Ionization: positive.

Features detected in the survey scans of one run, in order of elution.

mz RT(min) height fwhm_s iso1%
454.367 13.68 5.0e1 10 -
422.364 13.68 4.6e1 18 -
436.378 13.68 4.1e1 9 -
484.378 13.69 6.3e1 4 -
513.441 13.69 4.2e1 6 -
440.355 13.70 6.7e1 33 -
165.987 13.70 3.8e1 17 -
746.545 13.72 7.9e1 12 -
452.391 13.72 4.0e1 7 -
223.988 13.73 7.0e1 23 -
482.394 13.73 5.3e1 2 -
144.984 13.73 3.3e1 11 -
112.517 13.74 4.4e1 4 -
436.386 13.75 4.4e1 4 -
366.319 13.75 4.2e1 9 -
424.373 13.78 6.4e1 6 -
410.355 13.78 6.2e1 3 -
450.402 13.78 4.2e1 5 -
747.551 13.78 4.6e1 12 -
396.340 13.78 4.6e1 7 -
498.382 13.78 3.7e1 7 -
154.971 13.79 4.6e1 10 -
408.350 13.79 3.9e1 11 -
102.126 13.79 3.7e1 4 -
506.460 13.79 3.3e1 11 -
614.470 13.80 8.9e1 17 -
791.573 13.80 4.8e1 17 -
243.882 13.80 3.5e1 8 -
394.338 13.81 4.4e1 8 -
703.517 13.82 4.4e1 11 -
241.883 13.82 3.7e1 10 -
512.401 13.83 5.2e1 19 -
454.373 13.83 4.9e1 4 -
790.569 13.83 9.1e1 29 -
746.541 13.84 1.0e2 11 -
223.991 13.84 7.0e1 5 -
165.988 13.84 4.5e1 9 -
436.380 13.84 3.9e1 4 -
835.597 13.84 3.4e1 9 38
434.374 13.84 3.4e1 5 -
703.528 13.85 5.0e1 4 -
396.341 13.85 4.5e1 5 -
366.314 13.86 4.4e1 10 -
484.377 13.87 6.9e1 9 -
834.589 13.88 5.6e1 21 -
422.372 13.88 4.2e1 4 -
141.985 13.89 5.6e1 4 -
462.403 13.89 3.9e1 6 -
498.394 13.89 4.3e1 9 -
426.399 13.89 3.3e1 11 -
424.367 13.90 7.5e1 6 -
280.263 13.91 5.9e1 7 -
747.543 13.91 4.4e1 6 55
394.347 13.91 3.5e1 5 -
672.512 13.91 3.3e1 20 -
584.456 13.93 4.1e1 6 -
791.567 13.94 4.4e1 6 -
527.423 13.94 3.8e1 7 -
615.476 13.94 5.8e1 19 -
466.422 13.94 3.4e1 4 -
659.496 13.95 6.5e1 15 -
440.351 13.95 5.9e1 2 -
702.514 13.96 1.1e2 6 -
412.387 13.96 3.6e1 10 -
546.486 13.97 3.4e1 12 -
154.973 13.98 4.1e1 3 -
396.333 13.99 4.7e1 10 -
550.518 13.99 4.0e1 6 -
394.340 13.99 3.7e1 4 -
702.519 14.00 1.1e2 52 -
614.472 14.00 1.4e2 28 -
526.421 14.00 1.2e2 17 44
410.353 14.00 7.4e1 13 -
485.376 14.00 3.3e1 7 -
494.164 14.01 5.4e1 5 -
746.547 14.02 8.6e1 9 -
540.441 14.02 5.4e1 3 -
371.097 14.03 8.9e1 12 -
427.385 14.03 4.1e1 14 -
483.401 14.03 3.8e1 3 -
536.508 14.03 3.8e1 13 -
484.381 14.04 8.4e1 9 -
426.398 14.04 4.5e1 5 -
760.556 14.04 3.6e1 22 -
443.329 14.04 3.6e1 9 -
498.390 14.05 4.9e1 10 -
564.531 14.05 3.5e1 5 -
408.360 14.05 6.0e1 10 -
476.412 14.05 4.5e1 18 -
540.432 14.05 4.4e1 12 -
223.063 14.05 3.7e1 6 -
578.542 14.05 3.4e1 3 -
570.446 14.06 1.4e2 20 41
422.368 14.06 5.2e1 15 -
454.362 14.06 5.1e1 3 -
448.382 14.06 4.1e1 4 -
658.495 14.07 1.3e2 59 -
143.960 14.07 6.5e1 5 -
584.466 14.07 4.2e1 10 -
145.957 14.07 3.7e1 10 -
